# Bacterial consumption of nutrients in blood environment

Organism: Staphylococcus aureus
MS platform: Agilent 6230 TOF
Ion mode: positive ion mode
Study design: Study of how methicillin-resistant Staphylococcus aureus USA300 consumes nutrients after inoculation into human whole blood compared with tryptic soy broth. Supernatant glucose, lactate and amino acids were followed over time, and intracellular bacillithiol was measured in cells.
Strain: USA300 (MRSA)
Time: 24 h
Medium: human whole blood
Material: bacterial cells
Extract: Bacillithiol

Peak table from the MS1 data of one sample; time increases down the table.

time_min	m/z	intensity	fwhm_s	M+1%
1.44	342.336	1.1e4	9	-
1.46	134.079	4.3e4	4	-
1.46	767.173	3.7e4	9	40
1.46	378.199	2.8e4	7	-
1.46	835.287	1.8e4	6	56
1.46	399.249	1.5e4	21	-
1.46	350.330	1.5e4	28	-
1.46	576.489	1.4e4	13	-
1.46	459.315	1.3e4	10	-
1.46	526.435	1.3e4	4	-
1.46	238.999	1.2e4	9	-
1.46	532.416	1.1e4	6	-
1.46	571.482	1.0e4	5	-
1.46	891.678	9.6e3	6	-
1.47	384.158	4.7e4	8	-
1.47	399.311	3.0e4	22	-
1.47	401.202	2.6e4	7	-
1.47	385.302	2.4e4	12	-
1.47	560.523	2.2e4	9	-
1.47	168.080	2.0e4	11	-
1.47	587.550	1.9e4	14	-
1.47	575.416	1.6e4	16	-
1.47	90.086	1.5e4	8	-
1.47	217.114	1.4e4	7	-
1.47	407.339	1.3e4	14	-
1.47	386.226	1.3e4	8	-
1.47	824.306	1.2e4	7	-
1.47	713.094	1.2e4	17	-
1.47	1074.469	1.2e4	8	-
1.47	561.396	1.2e4	5	-
1.47	401.127	1.1e4	15	-
1.47	585.274	1.1e4	24	-
1.47	570.458	1.1e4	8	-
1.47	771.154	1.1e4	4	-
1.47	542.211	1.0e4	9	-
1.47	453.220	9.9e3	4	-
1.47	465.378	9.5e3	5	-
1.49	621.421	4.1e4	6	-
1.49	575.492	3.3e4	12	49
1.49	406.333	3.0e4	15	-
1.49	501.384	2.8e4	15	-
1.49	422.307	2.4e4	17	-
1.49	198.135	2.2e4	6	-
1.49	429.319	1.9e4	8	-
1.49	565.380	1.5e4	11	-
1.49	497.291	1.5e4	12	-
1.49	614.178	1.3e4	7	-
1.49	591.398	1.3e4	4	-
1.49	603.521	1.2e4	9	-
1.49	858.301	1.1e4	7	-
1.49	140.108	9.0e3	5	-
1.51	212.147	4.2e4	14	-
1.51	579.358	3.5e4	6	-
1.51	339.211	2.8e4	18	-
1.51	402.358	2.7e4	5	-
1.51	299.089	2.2e4	6	-
1.51	554.458	1.7e4	11	-
1.51	298.291	1.6e4	7	-
1.51	953.509	1.3e4	7	-
1.51	619.440	1.2e4	13	-
1.52	326.258	5.1e4	6	-
1.52	113.035	4.5e4	9	-
1.52	286.278	4.2e4	11	-
1.52	259.099	4.1e4	6	-
1.52	366.064	4.1e4	6	-
1.52	289.145	4.0e4	8	-
1.52	87.085	2.7e4	8	-
1.52	270.319	2.7e4	7	-
1.52	879.284	2.6e4	38	42
1.52	496.421	1.9e4	13	-
1.52	380.342	1.8e4	18	-
1.52	743.227	1.4e4	4	-
1.52	228.268	1.4e4	8	-
1.52	289.221	1.2e4	12	-
1.54	467.117	4.5e4	6	-
1.54	815.697	4.3e4	4	-
1.54	438.382	4.2e4	15	-
1.54	787.668	3.6e4	4	-
1.54	214.255	3.6e4	11	-
1.54	262.182	3.5e4	47	-
1.54	319.170	3.2e4	14	-
1.54	302.159	2.7e4	6	-
1.54	182.192	2.5e4	13	-
1.54	179.160	2.4e4	27	-
1.54	218.106	2.2e4	13	-
1.54	296.140	1.9e4	13	-
1.54	200.238	1.7e4	22	-
1.54	86.061	1.7e4	27	-
1.54	142.121	1.6e4	15	-
1.54	527.854	1.6e4	7	-
1.54	341.233	1.2e4	6	-
1.54	624.342	1.1e4	30	-
1.56	55.029	4.5e4	52	-
1.56	644.566	4.0e4	13	44
1.56	490.324	3.4e4	6	38
1.56	549.083	3.3e4	12	-
1.56	146.027	3.2e4	9	-
1.56	181.142	3.2e4	16	-
1.56	479.325	2.6e4	5	-
1.56	231.104	2.5e4	18	-
